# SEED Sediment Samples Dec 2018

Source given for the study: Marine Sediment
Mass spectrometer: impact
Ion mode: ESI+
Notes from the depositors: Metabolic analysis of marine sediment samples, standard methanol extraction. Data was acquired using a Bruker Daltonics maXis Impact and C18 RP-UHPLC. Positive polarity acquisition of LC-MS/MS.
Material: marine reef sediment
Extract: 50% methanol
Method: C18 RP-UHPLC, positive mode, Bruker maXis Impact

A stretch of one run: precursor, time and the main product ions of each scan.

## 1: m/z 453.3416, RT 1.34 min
s (> 20 %) at m/z 227.176.
m (5–20 %) at m/z 209.164,228.179.
w (≤ 5 %) at m/z 96.084,113.109,114.093,210.172,229.183.

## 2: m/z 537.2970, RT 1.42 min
s (> 20 %) at m/z 311.127,329.139,491.290.
m (5–20 %) at m/z 249.154,265.123,283.132,301.146,312.133,330.140,492.297.
w (≤ 5 %) at m/z 266.122,284.140,493.291.

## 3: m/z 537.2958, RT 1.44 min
s (> 20 %) at m/z 283.132,311.128,329.139,491.291.
m (5–20 %) at m/z 265.125,301.146,312.130,330.144.
w (≤ 5 %) at m/z 284.138,492.292.

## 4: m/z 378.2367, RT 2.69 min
s (> 20 %) at m/z 378.237.

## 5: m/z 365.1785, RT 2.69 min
s (> 20 %) at m/z 347.167,365.178.
m (5–20 %) at m/z 348.180.
w (≤ 5 %) at m/z 262.849.

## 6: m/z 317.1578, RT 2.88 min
s (> 20 %) at m/z 317.157.
w (≤ 5 %) at m/z 212.167.

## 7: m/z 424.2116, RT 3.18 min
s (> 20 %) at m/z 378.208,396.214.
m (5–20 %) at m/z 312.165,360.198,379.211,421.279,422.221,424.210.

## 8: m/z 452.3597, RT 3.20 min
s (> 20 %) at m/z 114.092,452.359.
m (5–20 %) at m/z 209.168,227.175.
w (≤ 5 %) at m/z 96.080,209.133,340.255,391.191.

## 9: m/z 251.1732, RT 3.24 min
s (> 20 %) at m/z 100.991,119.001,139.052,145.017,161.065,163.028,181.038,183.077,189.044,205.093,207.054,227.104,233.070,249.117.
m (5–20 %) at m/z 117.038,126.044,148.056,152.059,160.049,174.072,184.079,187.031,190.046,196.085,205.039,215.057,225.065,234.072.
w (≤ 5 %) at m/z 104.030,125.037,137.013,161.007,171.033,218.098,229.100,231.060.

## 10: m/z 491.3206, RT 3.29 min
s (> 20 %) at m/z 491.320.
m (5–20 %) at m/z 489.306.
w (≤ 5 %) at m/z 437.235,473.308.

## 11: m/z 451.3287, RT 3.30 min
s (> 20 %) at m/z 210.148,449.235.
m (5–20 %) at m/z 98.099,182.154,209.164,337.214,354.238,451.331.
w (≤ 5 %) at m/z 128.068,211.152,227.174.

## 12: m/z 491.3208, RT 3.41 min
s (> 20 %) at m/z 246.149,475.337.

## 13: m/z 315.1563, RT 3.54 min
s (> 20 %) at m/z 145.017,161.066,163.028,181.039,189.042,207.055,233.069,251.080,277.095,293.142,315.157.
m (5–20 %) at m/z 89.060,183.077,196.087,225.070,259.088,271.129.

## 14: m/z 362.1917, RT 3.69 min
s (> 20 %) at m/z 89.061,133.088,343.154,359.687,360.250,362.191.
m (5–20 %) at m/z 177.119,196.088.

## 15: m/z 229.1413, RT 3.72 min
s (> 20 %) at m/z 100.111,160.933,173.122.

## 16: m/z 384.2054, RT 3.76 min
s (> 20 %) at m/z 384.203.
m (5–20 %) at m/z 111.045,134.091,251.077.

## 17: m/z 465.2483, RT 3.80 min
s (> 20 %) at m/z 463.325,465.249.
m (5–20 %) at m/z 349.179,393.214,449.234,462.238,462.743.
w (≤ 5 %) at m/z 89.061,217.106,305.159,361.180,405.208,437.245,440.236,463.234.

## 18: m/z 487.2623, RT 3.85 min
s (> 20 %) at m/z 487.262.
m (5–20 %) at m/z 265.087,405.204,481.256,484.254,484.756.
w (≤ 5 %) at m/z 89.060,209.133,462.246,485.250.

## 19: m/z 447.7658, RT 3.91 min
s (> 20 %) at m/z 89.062,133.085,140.071,144.075,174.073,177.109,233.069,262.125,321.119,446.227.

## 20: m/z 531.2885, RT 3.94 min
s (> 20 %) at m/z 531.287.
m (5–20 %) at m/z 528.278,528.776.
w (≤ 5 %) at m/z 89.062,133.086,177.115,349.180,361.182,393.207,405.210,437.231,449.229,481.267,493.264,525.290,529.197,529.284.

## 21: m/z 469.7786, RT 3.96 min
s (> 20 %) at m/z 89.059,133.086,144.076,177.110,233.077,277.097,306.907,435.226.

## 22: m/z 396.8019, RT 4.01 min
s (> 20 %) at m/z 114.092,209.166.
m (5–20 %) at m/z 96.080,115.095,226.190,228.160,322.249,341.248.
w (≤ 5 %) at m/z 97.066,97.082,113.108,187.132,208.181,210.165,227.174,229.164,245.190,321.256,323.240,331.752,339.279,340.266.

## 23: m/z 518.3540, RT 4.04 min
s (> 20 %) at m/z 516.282,516.784.
w (≤ 5 %) at m/z 73.065,89.061,133.085,515.277.

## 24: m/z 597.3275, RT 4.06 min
s (> 20 %) at m/z 597.327.
w (≤ 5 %) at m/z 89.059,133.083,437.233,449.238,481.260,493.261,525.299,569.315,581.318,594.323,594.817,595.324.

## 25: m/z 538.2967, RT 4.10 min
s (> 20 %) at m/z 538.296.
m (5–20 %) at m/z 133.087,535.281.
w (≤ 5 %) at m/z 536.289.

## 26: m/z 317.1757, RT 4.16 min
s (> 20 %) at m/z 189.043,207.052,314.664,315.176,317.172.

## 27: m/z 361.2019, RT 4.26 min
s (> 20 %) at m/z 361.201.
m (5–20 %) at m/z 73.066,145.016,189.042,233.068,321.124,358.695,359.195.
w (≤ 5 %) at m/z 109.064,131.087,253.167.

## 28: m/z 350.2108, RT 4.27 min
s (> 20 %) at m/z 73.066,89.061,156.097,191.130.

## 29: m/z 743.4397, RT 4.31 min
s (> 20 %) at m/z 743.440.

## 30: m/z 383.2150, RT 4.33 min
s (> 20 %) at m/z 383.216.
m (5–20 %) at m/z 73.066,380.707.
w (≤ 5 %) at m/z 124.938,133.085,233.072,234.066,251.077,277.098,293.144,365.150,380.198,381.129.

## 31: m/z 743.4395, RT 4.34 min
s (> 20 %) at m/z 743.440.

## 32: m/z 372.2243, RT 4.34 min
s (> 20 %) at m/z 73.065,89.060,133.086,143.086,229.924,355.955.

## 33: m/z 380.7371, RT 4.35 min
s (> 20 %) at m/z 73.030,133.086,207.054,233.074,251.087,277.092,358.193.

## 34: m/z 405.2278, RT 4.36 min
s (> 20 %) at m/z 405.228.
m (5–20 %) at m/z 402.221,402.723.
w (≤ 5 %) at m/z 73.066,89.060,117.092,133.088,145.017,163.032,177.111,189.044,197.131,207.056,218.098,233.068,243.115,251.083,277.098,337.676,403.221.

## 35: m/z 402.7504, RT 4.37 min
s (> 20 %) at m/z 73.063,89.060,117.092,131.109,133.086,161.064,174.075,189.042,190.046,207.054,233.070,240.116,251.082,277.094,293.148,319.141,321.121,322.121,375.199,380.210,380.709.

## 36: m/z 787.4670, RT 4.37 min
s (> 20 %) at m/z 787.466.
w (≤ 5 %) at m/z 787.315.

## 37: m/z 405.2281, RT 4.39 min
s (> 20 %) at m/z 405.227.
m (5–20 %) at m/z 73.066.
w (≤ 5 %) at m/z 89.061,124.079,133.086,233.071,251.075,257.153,402.218,402.718,403.175.

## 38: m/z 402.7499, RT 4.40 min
s (> 20 %) at m/z 73.028,73.067,80.055,87.045,89.060,102.065,115.960,133.085,233.066,401.211.
m (5–20 %) at m/z 251.082,321.127.

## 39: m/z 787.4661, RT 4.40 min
s (> 20 %) at m/z 787.465.
w (≤ 5 %) at m/z 787.360.

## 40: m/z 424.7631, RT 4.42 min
s (> 20 %) at m/z 73.064,89.059,103.076,133.088,139.075,166.089,177.113,189.046,207.058,225.090,233.070,259.088,277.094,278.098,303.114,337.166,347.134,402.223.
